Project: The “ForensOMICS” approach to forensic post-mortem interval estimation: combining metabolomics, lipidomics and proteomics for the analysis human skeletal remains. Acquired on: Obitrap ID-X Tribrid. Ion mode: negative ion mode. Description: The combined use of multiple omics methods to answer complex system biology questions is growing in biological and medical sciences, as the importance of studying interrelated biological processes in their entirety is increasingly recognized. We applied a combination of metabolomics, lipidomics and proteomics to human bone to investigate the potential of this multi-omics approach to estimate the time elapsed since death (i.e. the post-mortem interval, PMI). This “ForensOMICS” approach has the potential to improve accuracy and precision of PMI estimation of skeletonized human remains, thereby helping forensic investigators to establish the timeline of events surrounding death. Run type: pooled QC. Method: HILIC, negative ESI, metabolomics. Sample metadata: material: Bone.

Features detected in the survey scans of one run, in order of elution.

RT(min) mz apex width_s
2.14 703.444 6.1e4 7
2.14 937.739 4.8e4 4
2.14 631.011 4.6e4 12
2.14 652.508 4.5e4 10
2.15 384.235 2.2e5 6
2.15 417.284 1.7e5 7
2.15 369.251 1.5e5 9
2.15 400.185 1.4e5 8
2.15 613.109 1.3e5 8
2.15 511.305 1.2e5 5
2.15 741.455 1.1e5 8
2.15 419.206 8.6e4 3
2.15 512.298 8.3e4 4
2.15 706.472 7.7e4 7
2.15 671.544 7.2e4 5
2.15 615.108 6.4e4 8
2.15 595.099 6.1e4 7
2.15 493.308 5.6e4 8
2.15 384.273 5.4e4 6
2.15 748.621 4.7e4 10
2.16 352.284 1.9e5 12
2.16 679.464 1.2e5 7
2.16 429.215 1.1e5 8
2.16 625.539 9.5e4 7
2.16 1066.993 9.4e4 7
2.16 585.508 8.8e4 5
2.16 1079.726 8.7e4 7
2.16 713.473 8.6e4 7
2.16 452.223 7.0e4 8
2.16 664.516 6.9e4 5
2.16 649.086 6.6e4 9
2.16 675.557 6.4e4 8
2.16 652.550 6.2e4 8
2.16 765.435 5.5e4 6
2.16 445.147 5.1e4 5
2.16 495.366 4.6e4 4
2.17 616.985 1.5e5 7
2.17 395.261 1.2e5 6
2.17 825.466 1.2e5 9
2.17 477.318 6.2e4 8
2.17 870.608 5.8e4 11
2.17 411.252 5.8e4 8
2.17 664.417 5.2e4 5
2.17 432.331 5.1e4 5
2.17 441.189 4.9e4 11
2.17 409.293 4.8e4 7
2.17 687.409 4.8e4 3
2.17 692.580 4.7e4 3
2.17 367.282 4.6e4 12
2.17 893.454 4.6e4 7
2.17 931.715 4.4e4 6
2.18 374.044 1.6e5 7
2.18 676.105 1.1e5 4
2.18 433.101 7.8e4 5
2.18 431.313 7.8e4 9
2.18 406.307 7.6e4 8
2.18 479.106 7.4e4 8
2.18 553.372 6.9e4 9
2.18 670.597 6.4e4 5
2.18 579.387 5.9e4 10
2.18 723.466 5.3e4 21
2.18 391.224 4.5e4 4
2.19 538.313 1.9e5 7
2.19 665.006 1.8e5 5
2.19 556.347 1.2e5 10
2.19 375.041 1.2e5 7
2.19 415.316 9.6e4 4
2.19 639.194 7.9e4 8
2.19 387.095 6.5e4 6
2.19 656.067 6.3e4 9
2.19 409.255 5.0e4 12
2.19 571.383 4.7e4 9
2.19 452.372 4.6e4 6
2.20 571.206 1.6e5 7
2.20 396.346 1.4e5 8
2.20 747.621 1.4e5 12
2.20 495.047 1.3e5 6
2.20 509.176 8.7e4 8
2.20 662.991 8.3e4 8
2.20 727.102 7.9e4 6
2.20 537.112 6.8e4 5
2.20 587.180 6.5e4 12
2.20 588.328 6.0e4 6
2.20 705.574 5.9e4 10
2.20 737.505 5.8e4 5
2.20 707.180 5.8e4 5
2.20 649.011 5.5e4 4
2.20 538.113 4.8e4 4
2.21 651.473 1.1e5 6
2.21 433.327 7.8e4 8
2.21 479.015 7.2e4 7
2.21 932.531 6.1e4 5
2.21 419.300 5.1e4 9
2.21 613.393 4.9e4 7
2.22 655.066 1.2e5 9
2.22 739.520 1.1e5 6
2.22 404.291 8.6e4 10
2.22 445.258 8.5e4 20
2.22 571.044 7.8e4 12
2.22 610.502 7.5e4 13
